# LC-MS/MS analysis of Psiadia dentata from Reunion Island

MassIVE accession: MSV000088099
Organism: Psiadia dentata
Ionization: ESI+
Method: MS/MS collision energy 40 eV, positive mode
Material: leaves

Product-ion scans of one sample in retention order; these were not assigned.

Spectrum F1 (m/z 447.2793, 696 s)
55.0545  36 | 81.0702  52 | 83.0494  35 | 93.0699  46 | 95.0855  58
105.0701  46 | 107.0854  54 | 109.1017  37 | 111.0805  45 | 119.0860  67
121.1012  55 | 131.0860  42 | 133.1013  75 | 143.0857  37 | 145.1012  95
147.1170  42 | 159.1168  80 | 161.1324  71 | 171.1173  49 | 173.1319  34
183.1171  37 | 185.1332  59 | 199.1484  36 | 201.1644  66 | 211.1484  66
213.1647  37 | 231.1377  100 | 257.1547  59

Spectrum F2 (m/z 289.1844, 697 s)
55.0544  19 | 67.0542  18 | 69.0698  13 | 79.0542  19 | 81.0698  29
91.0542  24 | 93.0699  32 | 95.0856  26 | 105.0700  37 | 107.0857  28
109.1012  10 | 117.0700  9 | 119.0858  25 | 121.1013  12 | 129.0697  6
131.0856  15 | 133.1011  16 | 135.1169  7 | 143.0855  9 | 145.1012  15
147.1170  13 | 157.1016  9 | 159.1166  10 | 161.1326  5 | 171.1171  5
173.1326  6 | 180.0807  100 | 181.0840  18

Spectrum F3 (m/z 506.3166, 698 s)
55.0547  58 | 83.0492  97 | 95.0854  66 | 105.0697  45 | 107.0853  45
119.0858  54 | 121.1002  52 | 133.1015  80 | 143.0847  37 | 145.1008  82
147.1168  50 | 157.1013  56 | 159.1176  100 | 161.1328  36 | 171.1169  36
173.1318  41 | 183.1164  49 | 185.1337  36 | 189.0913  65 | 189.1651  33
191.1074  94 | 199.1489  84 | 209.1323  33 | 211.1488  35 | 217.1602  53
231.1376  61 | 259.1695  48 | 285.1844  35

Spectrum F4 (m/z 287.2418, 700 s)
55.0546  14 | 67.0545  20 | 69.0700  11 | 79.0543  21 | 81.0700  36
91.0542  26 | 93.0699  31 | 95.0855  32 | 105.0702  36 | 107.0856  32
109.1015  13 | 117.0701  9 | 119.0855  28 | 121.1011  12 | 131.0855  17
133.1013  19 | 135.1166  7 | 143.0858  7 | 145.1011  15 | 147.1169  16
157.1009  7 | 159.1171  13 | 161.1322  5 | 171.1169  6 | 173.1328  8
175.1482  6 | 180.0806  100 | 181.0848  15

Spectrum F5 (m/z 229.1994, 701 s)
53.0390  12 | 55.0545  38 | 57.0703  9 | 67.0543  54 | 69.0696  9
77.0385  10 | 79.0543  69 | 81.0700  46 | 91.0541  100 | 92.0580  8
93.0699  64 | 94.0731  8 | 95.0854  38 | 105.0445  8 | 105.0700  92
106.0736  9 | 107.0857  36 | 115.0540  7 | 117.0697  24 | 119.0855  33
129.0691  11 | 130.0782  9 | 131.0856  23 | 133.1015  14 | 143.0854  7
145.1008  16 | 147.1171  16 | 159.1175  10

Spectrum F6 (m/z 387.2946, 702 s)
55.0546  39 | 79.0542  28 | 81.0698  81 | 83.0491  60 | 93.0695  65
95.0851  91 | 101.0597  68 | 105.0699  74 | 107.0856  82 | 109.1008  70
119.0857  71 | 121.1013  63 | 123.1175  37 | 131.0854  38 | 133.1013  65
135.1171  43 | 145.1017  59 | 147.1169  100 | 149.1322  32 | 157.1006  26
159.1168  59 | 161.1327  48 | 173.1332  59 | 175.1483  26 | 185.1335  32
187.1481  31 | 213.1628  27 | 229.1948  63

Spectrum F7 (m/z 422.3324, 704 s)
79.0542  9 | 81.0698  36 | 91.0542  10 | 93.0698  32 | 95.0856  48
101.0597  24 | 105.0700  31 | 107.0857  41 | 109.1014  29 | 119.0856  27
121.1013  26 | 123.1171  12 | 131.0857  11 | 133.1011  34 | 135.1170  23
145.1012  20 | 147.1169  48 | 149.1323  17 | 159.1169  23 | 161.1322  19
171.1381  9 | 173.1322  28 | 175.1482  21 | 187.1482  18 | 213.1650  8
229.1952  100 | 230.1984  21 | 269.2263  12

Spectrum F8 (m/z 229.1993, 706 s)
53.0388  19 | 55.0545  38 | 65.0389  7 | 67.0543  69 | 69.0698  10
77.0385  9 | 79.0543  100 | 80.0580  7 | 81.0699  63 | 91.0542  96
92.0575  7 | 93.0700  67 | 94.0733  7 | 95.0491  7 | 95.0855  41
105.0699  73 | 106.0737  8 | 107.0856  32 | 109.1012  7 | 117.0700  18
119.0855  29 | 129.0697  11 | 131.0857  20 | 133.1013  14 | 145.1012  14
147.1166  18 | 159.1176  10 | 171.1170  7

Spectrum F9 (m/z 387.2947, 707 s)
55.0545  100 | 67.0543  23 | 69.0700  25 | 81.0698  69 | 83.0492  77
91.0544  20 | 93.0698  51 | 95.0855  65 | 105.0700  43 | 107.0858  50
109.1013  53 | 119.0855  44 | 121.1012  47 | 123.1169  32 | 131.0854  24
133.1014  36 | 135.1171  43 | 145.1013  30 | 147.1170  31 | 149.1325  21
159.1167  33 | 161.1323  36 | 173.1319  28 | 175.1483  21 | 185.1322  19
187.1481  20 | 191.1792  18 | 229.1948  16

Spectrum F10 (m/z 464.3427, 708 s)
55.0545  25 | 81.0701  28 | 93.0700  25 | 95.0855  60 | 101.0598  25
105.0695  36 | 107.0861  35 | 109.1007  49 | 119.0856  33 | 121.1017  42
133.1012  37 | 135.1168  39 | 145.1011  37 | 147.1168  57 | 149.1324  19
159.1172  38 | 161.1330  28 | 173.1322  31 | 175.1487  20 | 187.1487  27
199.1480  21 | 201.1639  46 | 227.1801  32 | 229.1952  100 | 230.1987  26
269.2255  25 | 300.0634  30 | 315.0858  31

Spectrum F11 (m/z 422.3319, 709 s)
57.0699  44 | 81.0700  37 | 89.0598  23 | 91.0542  17 | 93.0698  21
95.0858  47 | 101.0594  28 | 105.0700  40 | 107.0852  45 | 109.1010  30
119.0854  30 | 121.1015  35 | 131.0855  19 | 133.1011  39 | 135.1171  20
145.1010  30 | 147.1172  44 | 149.1323  17 | 157.1009  17 | 159.1168  36
171.1177  27 | 171.1379  100 | 172.1405  17 | 173.1329  17 | 185.1319  30
201.1637  45 | 227.1795  37 | 229.1939  25

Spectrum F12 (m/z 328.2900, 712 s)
55.0182  20 | 55.0549  84 | 57.0706  71 | 59.0497  19 | 67.0545  12
69.0698  100 | 71.0863  32 | 81.0709  24 | 83.0862  71 | 86.0968  12
93.0700  50 | 95.0852  32 | 97.0647  24 | 97.1009  40 | 100.0754  36
105.0698  23 | 107.0854  39 | 109.1014  18 | 111.0805  18 | 114.0917  23
119.0864  12 | 121.1003  20 | 135.1167  12 | 243.0628  14 | 271.0580  29
299.0555  29 | 313.0740  20 | 314.0765  33

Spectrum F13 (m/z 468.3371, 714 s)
45.0341  42 | 81.0703  36 | 89.0599  83 | 93.0696  19 | 95.0856  38
105.0705  27 | 107.0851  34 | 109.1013  30 | 119.0853  27 | 121.1012  24
123.1170  19 | 133.0860  36 | 133.1012  30 | 145.1010  30 | 147.1166  48
159.1171  41 | 161.1332  19 | 173.1319  28 | 175.1489  30 | 187.1119  19
187.1483  23 | 199.1480  21 | 229.1954  100 | 230.1977  28 | 241.1577  81
269.2255  24 | 281.1891  25 | 299.2010  32

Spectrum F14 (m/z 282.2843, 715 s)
55.0544  100 | 57.0699  75 | 67.0540  24 | 69.0695  58 | 71.0854  14
79.0546  25 | 81.0699  41 | 83.0499  15 | 83.0858  28 | 91.0544  24
93.0695  36 | 95.0851  36 | 100.0761  12 | 105.0702  37 | 107.0850  27
117.0701  14 | 119.0854  35 | 121.1010  18 | 129.0700  17 | 131.0852  32
133.1014  21 | 143.0852  21 | 145.1011  20 | 155.0856  12 | 157.0886  16
157.1004  20 | 159.1171  16 | 170.0984  15

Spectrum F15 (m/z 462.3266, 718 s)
81.0699  37 | 93.0701  26 | 95.0856  54 | 105.0695  36 | 107.0856  23
109.1016  38 | 119.0850  30 | 121.1013  28 | 131.0862  22 | 133.1012  37
145.1014  44 | 147.1176  48 | 157.1012  23 | 159.1170  45 | 161.1318  28
171.1166  28 | 173.1332  26 | 185.1330  26 | 199.1484  29 | 201.1637  96
202.1677  24 | 227.1796  100 | 241.1943  27 | 245.1892  63 | 255.2108  33
259.2052  35 | 267.2094  31 | 285.2218  24

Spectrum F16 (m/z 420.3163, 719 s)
57.0699  34 | 81.0698  35 | 93.0701  19 | 95.0856  53 | 105.0702  45
106.0654  40 | 107.0857  48 | 109.1013  40 | 111.0804  18 | 119.0859  35
121.1016  42 | 123.1172  18 | 131.0857  31 | 133.1016  33 | 145.1014  47
147.1171  40 | 157.1012  24 | 159.1171  42 | 161.1326  22 | 171.1169  26
171.1378  54 | 173.1327  25 | 185.1329  24 | 199.1472  28 | 201.1640  100
202.1674  21 | 227.1790  81 | 245.1902  26

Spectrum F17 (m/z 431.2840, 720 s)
55.0545  77 | 81.0700  52 | 83.0492  100 | 91.0543  43 | 93.0700  65
95.0492  53 | 95.0857  70 | 101.0598  34 | 105.0701  69 | 107.0857  61
109.1014  38 | 119.0856  66 | 121.1013  47 | 131.0857  43 | 133.1013  61
143.0859  39 | 145.1014  60 | 147.0808  44 | 147.1172  39 | 157.1013  41
159.1171  53 | 161.0962  26 | 171.1171  34 | 173.1328  28 | 185.1328  34
199.1118  30 | 213.1639  40 | 241.1588  27

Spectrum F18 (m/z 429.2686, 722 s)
55.0545  46 | 81.0699  24 | 83.0492  100 | 91.0540  18 | 93.0696  36
95.0496  28 | 95.0855  39 | 101.0599  19 | 105.0701  34 | 107.0853  37
109.1013  21 | 111.0444  19 | 119.0857  41 | 121.1014  27 | 131.0856  28
133.1011  35 | 143.0857  19 | 145.1012  39 | 147.0807  28 | 147.1167  26
157.1009  27 | 159.1170  31 | 161.0959  17 | 171.1168  23 | 173.1318  25
185.1324  22 | 199.1119  18 | 213.1639  19

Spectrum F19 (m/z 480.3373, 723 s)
81.0334  14 | 83.0491  21 | 95.0491  17 | 95.0854  12 | 101.0595  11
119.0856  12 | 121.1012  10 | 131.0855  12 | 133.1012  11 | 145.1016  20
147.0808  16 | 147.1172  33 | 157.1008  10 | 159.1167  29 | 161.0963  12
173.0962  13 | 185.1325  11 | 187.1116  14 | 187.1482  20 | 197.1326  11
199.1485  10 | 217.1588  19 | 223.1479  21 | 241.1589  100 | 242.1624  19
269.1894  23 | 281.1900  24 | 299.2012  30

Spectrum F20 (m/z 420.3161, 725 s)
45.0337  10 | 57.0699  46 | 58.0723  7 | 69.0694  9 | 89.0599  10
93.0701  9 | 95.0856  11 | 96.0882  7 | 101.0608  8 | 105.0713  10
106.0648  30 | 107.0691  7 | 107.0850  13 | 109.1026  11 | 121.0634  7
121.1013  8 | 133.1018  29 | 145.1016  14 | 147.1161  15 | 151.1098  8
159.1157  7 | 171.1369  100 | 172.1408  15 | 173.1313  7 | 205.1229  7
215.1464  9 | 259.1717  7 | 269.1898  11

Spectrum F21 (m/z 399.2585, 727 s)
55.0546  58 | 81.0333  58 | 81.0701  50 | 83.0494  50 | 91.0541  38
93.0699  56 | 95.0493  60 | 95.0853  54 | 101.0598  74 | 105.0700  71
107.0860  48 | 109.1014  35 | 119.0857  51 | 121.1013  66 | 131.0490  35
131.0858  51 | 133.1017  46 | 143.0859  45 | 145.1017  65 | 147.0807  100
147.1176  68 | 157.1010  39 | 159.1172  53 | 161.0958  43 | 181.1013  33
185.1326  33 | 199.1119  47 | 241.1588  54

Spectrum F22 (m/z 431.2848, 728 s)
55.0545  84 | 79.0542  28 | 81.0700  56 | 83.0492  100 | 91.0542  42
93.0699  77 | 95.0491  67 | 95.0855  74 | 105.0700  92 | 107.0857  63
109.1014  44 | 111.0442  29 | 119.0856  75 | 121.1014  56 | 131.0858  54
133.1011  66 | 143.0858  37 | 145.1013  68 | 147.0802  51 | 147.1170  49
157.1014  45 | 159.1170  61 | 161.0961  29 | 171.1166  45 | 173.1325  36
185.1326  40 | 199.1116  32 | 213.1638  45

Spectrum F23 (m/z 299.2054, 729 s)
55.0548  23 | 67.0544  48 | 79.0543  65 | 81.0333  88 | 81.0701  68
91.0542  100 | 93.0699  82 | 95.0498  36 | 95.0859  44 | 105.0700  94
107.0851  40 | 117.0701  60 | 119.0860  65 | 121.1013  26 | 128.0622  26
129.0695  52 | 131.0851  59 | 133.1011  38 | 143.0860  52 | 145.1012  51
147.0811  34 | 147.1174  36 | 155.0858  28 | 157.1014  32 | 159.1166  42
169.1013  32 | 171.1158  25 | 197.1329  23

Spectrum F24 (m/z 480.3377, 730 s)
81.0335  12 | 81.0696  12 | 83.0489  12 | 95.0489  19 | 95.0854  15
119.0856  13 | 121.1010  15 | 131.0854  11 | 133.1006  14 | 135.0798  12
145.1012  19 | 147.0802  22 | 147.1170  27 | 157.1015  13 | 159.1168  25
161.0968  14 | 173.0957  15 | 185.1328  13 | 187.1120  15 | 187.1491  11
199.1486  13 | 217.1589  13 | 223.1482  28 | 241.1589  100 | 242.1613  21
269.1909  24 | 281.1894  27 | 299.2011  26

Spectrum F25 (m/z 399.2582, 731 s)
55.0546  43 | 81.0711  38 | 91.0543  43 | 93.0705  70 | 95.0493  73
95.0857  61 | 101.0590  36 | 105.0700  55 | 107.0856  72 | 117.0700  39
119.0865  57 | 121.1017  49 | 123.1160  56 | 129.0703  41 | 131.0479  53
131.0844  31 | 133.1008  53 | 135.1177  43 | 143.0856  38 | 145.1017  100
147.0817  81 | 147.1174  71 | 157.1015  36 | 159.1164  92 | 161.0986  48
173.0955  35 | 173.1312  32 | 241.1586  49

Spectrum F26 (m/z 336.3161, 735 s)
45.0339  100 | 55.0543  39 | 57.0701  95 | 58.0724  12 | 59.0501  14
69.0697  36 | 71.0854  20 | 79.0541  10 | 81.0701  24 | 83.0867  16
85.1014  13 | 89.0596  40 | 93.0679  11 | 95.0858  27 | 97.1013  16
105.0704  12 | 107.0711  13 | 107.0857  21 | 109.1008  11 | 111.0801  10
119.0839  19 | 125.0966  9 | 135.1168  11 | 145.0980  11 | 147.1180  10
175.0284  9 | 175.1481  9 | 199.1486  10

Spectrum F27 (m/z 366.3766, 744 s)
45.0335  5 | 55.0547  14 | 57.0330  6 | 57.0698  16 | 59.0488  7
81.0687  4 | 87.0444  5 | 88.0770  4 | 89.0588  4 | 93.0691  6
95.0857  4 | 101.0600  12 | 102.0912  10 | 107.0854  12 | 109.1038  5
119.0887  3 | 121.0660  4 | 123.1159  3 | 131.0898  5 | 147.0784  4
183.1853  3 | 193.1205  10 | 199.9693  6 | 284.2950  100 | 285.3004  23
286.3021  5 | 319.2620  4 | 326.3477  3

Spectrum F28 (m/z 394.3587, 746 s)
45.0341  100 | 46.0372  3 | 57.0700  13 | 71.0853  3 | 81.0697  4
87.0449  4 | 89.0596  81 | 90.0641  6 | 107.0709  13 | 108.0728  2
121.0997  2 | 133.0863  24 | 151.0942  5 | 195.1241  8 | 201.1655  2

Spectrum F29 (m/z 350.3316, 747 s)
45.0341  100 | 46.0367  2 | 57.0704  15 | 71.0854  11 | 81.0700  3
85.1005  4 | 89.0598  70 | 90.0629  5 | 95.0857  3 | 107.0699  13
121.0999  2 | 133.0861  4 | 151.0964  21

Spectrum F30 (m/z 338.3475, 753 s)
45.0338  33 | 55.0545  72 | 57.0702  94 | 67.0528  17 | 69.0698  100
71.0844  51 | 79.0558  35 | 81.0700  68 | 83.0859  68 | 85.0998  23
86.0966  25 | 89.0588  28 | 93.0689  33 | 95.0854  57 | 97.0655  32
97.1000  47 | 98.1045  19 | 100.0758  38 | 100.1119  20 | 101.0598  17
107.0871  32 | 109.1019  62 | 111.0813  34 | 121.1014  27 | 133.1001  17
135.1156  31 | 143.0864  25 | 147.0801  17

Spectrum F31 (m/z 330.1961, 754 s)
45.0336  19 | 55.0544  44 | 69.0693  26 | 81.0709  16 | 83.0853  15
88.0212  30 | 89.0617  15 | 95.0855  27 | 97.1001  27 | 105.0701  31
107.0851  19 | 119.0872  21 | 121.0985  19 | 123.1153  23 | 145.0997  33
147.0809  16 | 147.1168  17 | 200.1595  15 | 243.0639  28 | 271.0604  58
272.0696  16 | 288.0936  15 | 299.0590  54 | 300.0561  18 | 313.0717  47
314.0805  100 | 315.0804  15 | 316.0577  42

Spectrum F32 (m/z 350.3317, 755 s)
45.0340  100 | 46.0371  8 | 53.0392  11 | 57.0705  36 | 59.0489  13
64.0478  7 | 67.0557  11 | 68.9979  7 | 70.0681  12 | 71.0854  20
83.0606  8 | 83.0857  7 | 87.0433  10 | 89.0598  80 | 90.0629  9
91.0551  11 | 101.0570  6 | 107.0692  16 | 109.1015  15 | 133.0833  12
134.1076  8 | 145.0993  8 | 146.0591  7 | 151.0970  14 | 173.1364  7
179.1432  7 | 204.1326  8 | 348.1689  7

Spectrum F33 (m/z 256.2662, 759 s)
45.0336  16 | 55.0544  12 | 57.0700  30 | 65.0382  4 | 67.0545  3
69.0692  7 | 72.0451  3 | 74.0642  4 | 81.0711  4 | 88.0758  9
89.0609  5 | 95.0851  3 | 102.0912  6 | 107.0862  3 | 119.0861  3
128.0609  3 | 131.0851  3 | 143.0817  3 | 144.0940  3 | 147.1182  3
153.0579  3 | 154.0659  11 | 166.0651  6 | 167.0736  100 | 168.0812  3
181.0769  3 | 195.0486  3 | 200.0983  3

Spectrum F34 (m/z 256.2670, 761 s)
45.0340  26 | 55.0541  15 | 57.0338  4 | 57.0700  23 | 58.0661  3
69.0719  4 | 71.0487  4 | 74.0589  5 | 81.0694  4 | 87.0447  3
88.0757  8 | 89.0611  7 | 92.0531  4 | 93.0565  5 | 95.0872  3
102.0914  10 | 105.0697  4 | 119.0857  3 | 128.0604  3 | 129.0736  4
131.0844  3 | 133.1006  3 | 142.0774  3 | 145.1013  5 | 166.0632  8
167.0735  100 | 168.0807  5 | 182.0815  3

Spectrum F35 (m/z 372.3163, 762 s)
45.0345  16 | 55.0536  10 | 59.0493  100 | 69.0676  8 | 70.0752  8
71.0498  10 | 73.0640  92 | 81.0695  12 | 91.0575  8 | 93.0713  25
95.0869  15 | 101.0972  23 | 107.0863  14 | 114.0930  8 | 115.0753  12
122.1076  10 | 123.1124  12 | 143.0737  9 | 146.0634  8 | 147.1176  30
161.1343  15 | 165.1281  32 | 175.0172  8 | 183.1124  10 | 227.1731  8
251.0453  10 | 283.1693  8 | 313.0678  10

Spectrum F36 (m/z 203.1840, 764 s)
55.0549  32 | 67.0543  22 | 77.0380  8 | 79.0548  30 | 81.0699  17
91.0537  72 | 93.0695  21 | 95.0854  21 | 103.0558  16 | 105.0702  100
106.0742  13 | 107.0853  9 | 109.1020  8 | 115.0543  11 | 116.0632  7
117.0717  24 | 119.0855  43 | 126.9682  6 | 129.0688  13 | 130.0777  14
131.0865  25 | 132.0938  7 | 133.1012  15 | 143.0830  7 | 145.1011  24
147.1148  8 | 149.9837  14 | 159.1157  7

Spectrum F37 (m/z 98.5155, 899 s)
53.0391  12 | 53.9398  13 | 53.9979  7 | 54.9362  6 | 55.0422  5
55.9346  100 | 56.9345  4 | 57.9352  4 | 58.0276  7 | 59.0615  7
59.9311  5 | 71.9528  5 | 72.9388  12 | 88.9531  5 | 89.9523  6
90.9475  30 | 94.0081  8

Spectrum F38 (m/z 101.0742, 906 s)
53.0402  3 | 55.9348  46 | 56.0498  13 | 56.9352  4 | 56.9640  5
57.0429  3 | 57.9345  5 | 58.0288  17 | 58.0530  4 | 58.0652  31
59.0604  100 | 59.9312  2 | 60.0439  8 | 62.9289  39 | 64.9282  3
70.0643  5 | 71.0772  2 | 72.0822  4 | 72.9377  3 | 81.9371  3
84.0645  3 | 90.9485  4 | 92.9803  2 | 94.0112  3 | 98.9510  6

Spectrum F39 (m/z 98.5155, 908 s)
53.0017  2 | 53.0396  4 | 54.9387  5 | 55.0543  4 | 55.9345  100
56.0504  13 | 56.9644  5 | 57.0453  14 | 57.9349  10 | 58.0303  6
58.0646  2 | 59.0604  36 | 59.9297  3 | 60.0437  7 | 66.0492  2
68.0490  6 | 71.0726  4 | 72.9364  5 | 80.0516  4 | 81.9380  2
84.0803  2 | 90.9475  16

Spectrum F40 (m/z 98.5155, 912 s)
51.9400  2 | 52.0184  4 | 53.0284  3 | 53.9393  6 | 54.0464  3
54.9368  5 | 55.9346  100 | 56.0493  6 | 56.9651  12 | 57.0446  6
57.9352  20 | 58.0281  4 | 58.0655  2 | 59.0606  22 | 59.9312  6
66.0468  2 | 68.0491  3 | 71.9408  2 | 72.9374  6 | 81.0446  6
81.9378  2 | 82.0517  2 | 89.9479  2 | 89.9638  5 | 90.9479  15
95.9544  2

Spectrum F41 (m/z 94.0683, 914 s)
50.0153  17 | 51.0231  100 | 52.0310  89 | 53.0023  11 | 53.0390  42
54.0341  13 | 54.0425  6 | 55.0177  3 | 55.9352  2 | 59.9306  12
65.0384  31 | 66.0464  13 | 67.0417  12 | 67.0545  7 | 77.0383  3
78.0338  35 | 79.0415  14 | 92.0493  20 | 94.0651  46

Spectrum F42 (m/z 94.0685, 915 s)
50.0154  16 | 51.0232  100 | 52.0310  83 | 53.0020  9 | 53.0388  43
54.0343  8 | 55.0175  2 | 55.9337  3 | 59.9304  14 | 61.9292  3
62.9287  3 | 65.0389  34 | 66.0471  6 | 67.0410  8 | 67.0544  5
68.0450  3 | 68.0500  3 | 78.0336  40 | 79.0415  13 | 80.0502  2
92.0500  16 | 94.0654  35

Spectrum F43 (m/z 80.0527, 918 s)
44.9796  5 | 50.0159  8 | 51.0233  53 | 51.0584  3 | 52.0256  4
53.0016  3 | 53.0136  6 | 53.0389  100 | 53.9391  3 | 53.9969  4
54.0424  6 | 54.9373  6 | 55.9343  15 | 55.9808  3 | 56.9655  21
57.9349  27 | 58.0141  4 | 58.9971  4 | 59.9310  6 | 62.9907  3
72.9389  5 | 74.9763  3 | 77.0077  11 | 78.0318  6 | 80.0498  61

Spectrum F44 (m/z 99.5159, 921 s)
51.9406  3 | 54.9380  6 | 55.9347  7 | 56.9650  58 | 57.9350  100
59.9304  37 | 60.9308  2 | 61.9277  6 | 71.9512  3 | 74.9764  2
92.9868  2 | 93.9562  7 | 95.0188  2 | 95.9516  4

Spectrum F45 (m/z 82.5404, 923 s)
50.0161  2 | 54.9380  5 | 55.9347  12 | 56.9649  100 | 57.9349  47
58.9331  2 | 59.9306  23 | 71.9515  17 | 74.9755  5 | 80.0499  2

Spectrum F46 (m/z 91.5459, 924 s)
55.9346  9 | 56.9650  15 | 57.9350  100 | 59.9304  42 | 60.9307  2
61.9280  6

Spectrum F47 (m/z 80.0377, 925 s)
51.0230  5 | 53.0389  4 | 54.9381  4 | 55.9351  18 | 56.9649  100
57.9351  46 | 59.9299  19 | 60.9582  2 | 74.9756  5

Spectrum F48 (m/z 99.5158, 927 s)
55.9346  10 | 56.9650  49 | 57.9350  100 | 59.9304  42 | 61.9281  6
71.9521  3 | 74.9749  3 | 92.9848  2 | 93.9559  8 | 95.9517  3

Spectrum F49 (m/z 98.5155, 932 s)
55.9345  29 | 56.9650  30 | 57.9350  100 | 59.9304  36 | 61.9277  3
62.9893  2 | 71.9521  3 | 72.9373  4 | 90.9475  7 | 93.9553  10
95.9519  3

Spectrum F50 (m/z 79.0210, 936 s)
44.9789  5 | 50.0148  2 | 51.0233  9 | 52.0252  3 | 53.0397  9
53.9389  5 | 54.9368  6 | 55.9351  42 | 55.9816  3 | 56.9649  100
57.9358  27 | 59.9306  15 | 63.9279  4 | 67.5117  3 | 72.9361  2
74.9758  11 | 76.5160  7 | 79.0201  4

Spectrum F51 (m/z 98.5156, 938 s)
51.9405  3 | 53.9398  7 | 54.0347  3 | 55.9347  100 | 56.9651  59
57.9349  89 | 59.9307  41 | 61.9287  3 | 62.9912  3 | 67.9239  2
67.9356  4 | 71.9304  2 | 71.9519  3 | 72.9370  7 | 74.9754  4
81.9374  3 | 89.9632  2 | 90.9474  18 | 92.9488  2 | 92.9847  4
93.9557  14 | 95.9513  5 | 97.0077  7
